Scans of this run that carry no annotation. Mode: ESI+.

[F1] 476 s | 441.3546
83.089:38 89.058:34 95.086:29 97.099:63 125.122:28 131.089:24 133.078:23 149.134:41 154.168:24 171.135:22 187.080:25 193.194:44 203.107:21 227.203:27 249.264:54 311.292:100 383.323:32 384.316:26 438.363:23 438.502:88 439.492:32 441.352:999

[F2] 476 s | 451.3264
89.058:169 95.087:50 98.983:110 109.101:130 123.115:63 131.070:56 133.084:460 155.099:58 175.095:102 177.112:255 198.994:56 219.120:54 221.132:54 265.148:78 267.268:74 309.744:71 310.314:78 311.209:91 311.294:999 312.300:266 353.225:50 356.217:63

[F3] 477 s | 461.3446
85.101:26 89.061:33 95.087:33 97.101:33 111.120:33 115.053:29 133.085:26 139.151:28 226.177:24 235.102:22 283.262:999 283.696:20 284.218:25 284.268:184 285.259:31 286.269:22 310.285:20 311.293:86 312.298:56 442.318:21 458.305:41 459.279:29

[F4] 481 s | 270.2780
82.072:17 85.097:21 215.213:15 228.233:14 254.254:21 270.281:999

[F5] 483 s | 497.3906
117.067:101 123.114:140 141.167:101 143.108:132 153.089:113 165.160:89 173.025:89 179.178:89 227.199:89 241.215:89 242.274:97 267.175:171 289.294:97 311.294:999 317.314:159 325.278:113 379.352:113 439.348:89 453.319:89 494.563:867 495.341:152 495.567:424

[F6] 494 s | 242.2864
85.103:999 140.070:553

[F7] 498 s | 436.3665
98.983:999 116.977:40 131.068:42 135.079:40 160.099:31 197.006:42 198.011:34 217.002:36 218.148:42 247.049:31 250.090:25 264.278:37 267.167:106 311.303:36 317.334:34 319.157:45 401.271:24 401.420:31 416.290:28 419.443:24 434.263:25 434.316:40

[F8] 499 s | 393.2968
109.100:999 113.134:148 121.027:104 137.127:104 149.021:189 150.023:104 167.033:259 204.088:63 335.298:59 342.321:85 391.313:126 391.371:59

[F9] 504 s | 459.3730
149.831:56 163.097:69 171.139:390 172.166:62 174.150:91 190.166:72 199.166:87 205.125:87 227.200:999 228.200:262 311.293:668 312.299:156 319.328:97 438.436:56 456.433:72 457.267:100 457.373:53

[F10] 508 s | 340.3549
79.056:99 95.087:60 111.114:62 113.127:57 142.124:122 170.142:54 189.124:105 224.202:45 227.176:54 240.237:54 256.274:97 279.018:57 282.286:71 284.296:346 297.353:99 298.286:79 303.306:139 311.301:108 324.252:91 338.342:363 338.417:51 340.354:999

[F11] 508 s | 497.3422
81.060:52 98.983:103 111.117:70 117.051:45 139.109:56 151.115:52 193.194:56 204.129:41 211.235:62 285.176:54 308.292:47 318.338:41 336.243:49 365.272:43 493.418:54 494.283:83 494.448:64 494.567:999 495.284:52 495.388:78 495.569:582 497.343:437

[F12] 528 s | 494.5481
87.046:123 98.983:999 99.080:258 116.991:95 122.106:236 127.112:129 153.166:140 227.202:578 236.243:236 251.168:168 255.227:163 267.173:180 279.235:95 416.737:152 448.418:157 486.185:180 492.338:107

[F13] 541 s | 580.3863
95.081:113 177.106:144 182.162:100 227.201:343 228.202:189 233.181:165 247.840:151 253.182:103 255.231:354 283.261:124 311.317:182 312.328:110 313.154:110 324.292:240 324.686:141 341.316:172 550.871:113 563.478:165 563.515:155 563.552:103 565.548:130 580.387:999

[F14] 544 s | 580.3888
87.046:60 151.114:54 177.113:49 205.101:49 227.202:116 239.239:54 255.230:305 256.228:77 280.259:47 281.292:49 291.228:64 297.291:52 301.204:56 311.183:47 324.296:73 349.214:49 391.329:86 485.296:45 521.271:45 564.541:110 578.415:64 580.388:999

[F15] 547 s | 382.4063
85.099:99 133.076:66 158.155:72 214.212:69 220.123:57 296.338:54 310.309:60 328.320:376 329.326:63 338.334:63 339.346:51 342.651:51 382.402:999

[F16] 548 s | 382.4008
87.043:73 186.177:87 234.190:114 303.228:62 328.323:617 338.343:263 339.337:54 367.320:43 382.405:999

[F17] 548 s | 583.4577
111.116:51 133.090:71 137.135:81 141.165:53 165.129:65 167.141:61 176.133:55 220.163:65 225.117:53 231.179:55 264.275:71 273.224:61 288.871:53 293.130:51 310.324:73 344.277:45 393.372:47 447.291:43 513.449:41 581.289:59 581.440:365 583.455:999

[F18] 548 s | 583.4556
87.043:58 89.058:45 95.083:20 117.090:40 177.108:22 199.169:36 203.182:28 216.106:21 226.975:22 233.174:36 241.159:21 283.263:32 309.230:26 402.418:28 544.479:23 562.389:21 565.575:23 579.549:24 580.543:45 581.443:290 581.716:36 583.456:999

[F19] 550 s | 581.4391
367.353:6 581.438:999

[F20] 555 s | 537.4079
81.068:73 87.042:56 88.046:67 99.070:65 101.068:48 123.114:50 133.090:58 163.148:75 165.126:46 183.213:65 254.243:79 255.238:73 268.213:46 275.107:44 281.292:46 282.280:533 299.301:73 327.192:75 375.322:56 515.811:56 518.521:58 537.411:999

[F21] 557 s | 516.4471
87.041:42 109.103:47 124.116:51 128.070:53 171.134:53 172.138:49 199.171:212 200.170:51 227.159:53 227.199:999 228.204:176 253.243:44 255.233:180 256.233:49 270.266:53 283.260:167 297.328:47 324.251:49 399.352:66 453.904:49 477.491:85 495.499:85

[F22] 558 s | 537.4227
91.052:65 165.128:78 167.055:89 221.217:89 233.229:68 255.228:215 256.265:75 268.265:58 282.280:999 282.732:78 283.278:181 284.304:160 285.013:102 286.269:116 299.297:61 312.251:55 356.864:58 359.282:89 359.329:85 420.390:136 518.504:55 535.608:102

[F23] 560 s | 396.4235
81.070:76 83.049:64 97.063:79 165.087:88 172.167:82 173.095:97 284.298:197 394.311:100 396.424:999

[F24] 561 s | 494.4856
85.100:532 89.059:419 98.986:419 99.116:403 125.136:354 213.214:322 237.238:370 242.241:435 254.143:403 255.211:354 258.309:387 267.179:661 283.168:403 475.462:338 478.492:628 491.529:274 492.475:999 492.535:338 494.485:822

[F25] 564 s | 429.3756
85.103:104 91.051:58 131.082:61 135.114:64 137.098:71 141.094:79 145.088:79 163.111:302 165.088:519 167.068:64 177.109:84 187.145:74 188.141:61 201.131:94 203.107:64 205.111:94 205.158:69 219.134:58 303.225:64 369.240:58 427.301:119 429.378:999

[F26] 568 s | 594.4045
85.085:67 89.056:61 112.126:119 133.089:122 221.090:50 227.201:172 228.192:58 255.232:117 271.162:67 280.256:53 286.190:150 295.710:92 309.315:72 310.308:175 311.299:158 327.346:92 357.079:58 443.308:75 591.367:53 591.452:72 591.706:83 594.404:999

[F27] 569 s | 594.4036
87.045:72 89.060:37 109.105:64 198.091:43 213.180:36 227.200:156 229.190:28 229.210:40 255.230:99 272.233:36 283.268:141 284.267:67 311.304:45 345.730:35 419.223:36 567.109:41 589.391:31 591.457:94 591.534:33 592.383:38 592.441:77 594.404:999

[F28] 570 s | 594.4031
87.043:50 89.057:43 199.170:37 227.199:128 255.229:39 283.260:181 299.260:28 309.327:30 313.264:41 313.301:37 339.287:64 341.297:59 392.456:30 514.497:55 529.241:35 531.451:34 591.371:43 591.466:39 591.940:48 592.424:30 592.632:41 594.407:999

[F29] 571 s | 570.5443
175.104:71 227.201:75 254.237:67 254.284:77 256.263:92 266.285:310 267.282:128 284.294:322 285.301:67 298.314:69 326.303:69 427.254:65 510.494:130 511.493:139 534.532:157 535.529:165 550.534:96 552.543:430 553.534:230 568.529:122 568.578:65 570.551:999

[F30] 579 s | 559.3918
87.054:651 124.086:999 125.080:434 145.076:477 171.134:695 284.293:521 419.382:434 469.304:521 499.860:868 513.377:586 515.287:391 517.334:608 545.440:391 556.216:651 556.366:369 557.400:477 557.529:565

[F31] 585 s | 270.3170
208.078:96 270.315:999

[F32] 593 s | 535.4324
252.268:93 264.268:999 265.273:94 282.277:109 283.286:22 502.499:25 520.509:367 521.518:54

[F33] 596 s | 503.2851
252.275:76 457.255:99 459.292:59 501.348:53 503.283:999

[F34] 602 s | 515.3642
185.097:437 256.274:500 257.266:396 259.153:416 469.321:458 512.498:375 513.333:999 513.419:520 513.514:375

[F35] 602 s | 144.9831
121.965:999 131.960:234 144.979:243

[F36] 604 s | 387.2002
333.872:103 385.263:110 385.307:62 385.346:79 387.204:999

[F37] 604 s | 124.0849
83.059:44 124.086:999

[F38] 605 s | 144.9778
121.964:999 131.959:395 133.917:53 144.979:362

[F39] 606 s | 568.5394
96.019:73 201.172:107 227.209:88 252.253:85 252.279:79 253.265:91 266.283:137 270.282:320 283.283:73 284.267:97 284.296:137 312.331:82 323.141:79 344.316:85 508.512:999 509.512:487 548.536:104 549.588:79 550.520:235 565.477:94 566.581:161 568.531:366

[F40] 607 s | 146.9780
122.982:112 123.963:999 133.962:147 146.980:382

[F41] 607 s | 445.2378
128.149:88 227.209:59 279.998:64 399.235:195 427.370:85 443.177:64 443.335:104 445.238:999

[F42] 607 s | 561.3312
310.315:61 325.322:66 403.222:53 461.272:66 515.283:35 515.322:103 546.522:39 559.246:72 559.374:482 559.522:90 561.328:999

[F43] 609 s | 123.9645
108.055:999 123.962:607

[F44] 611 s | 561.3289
115.071:64 124.084:91 297.861:57 305.136:67 310.310:78 311.290:67 331.171:105 414.295:61 477.035:115 515.318:189 516.324:57 542.530:61 548.536:95 559.053:54 559.380:823 559.518:483 561.327:999

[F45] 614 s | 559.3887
124.084:72 140.040:72 165.089:90 255.232:112 273.176:130 510.720:143 515.309:143 525.083:90 541.399:81 557.399:211 559.383:999

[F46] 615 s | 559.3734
95.086:624 262.172:812 271.119:593 284.155:749 331.198:593 437.214:500 443.334:531 515.265:812 515.315:999 516.325:718 556.518:718 557.353:500 557.507:655

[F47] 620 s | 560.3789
87.043:468 125.094:723 150.096:574 227.196:404 459.322:999 513.367:553 515.319:468 557.369:680 557.547:489 557.590:489 558.498:468 558.691:595

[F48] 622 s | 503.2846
173.075:60 399.241:113 415.214:60 457.277:163 478.993:60 500.379:173 500.443:53 501.333:193 503.283:999

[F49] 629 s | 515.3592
253.142:66 405.317:122 512.431:59 512.488:102 513.335:56 515.353:999

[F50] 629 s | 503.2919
98.985:107 137.059:63 175.138:104 311.296:107 457.270:133 500.473:60 501.190:60 501.340:158 501.376:66 503.287:999

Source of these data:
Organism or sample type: Homo sapiens
Instrument: maXis
Study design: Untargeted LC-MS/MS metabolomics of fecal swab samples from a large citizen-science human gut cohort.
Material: feces
Clinical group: unhealthy (not otherwise specified)
Extract: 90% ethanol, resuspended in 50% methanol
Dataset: AmericanGut3K dataset
MassIVE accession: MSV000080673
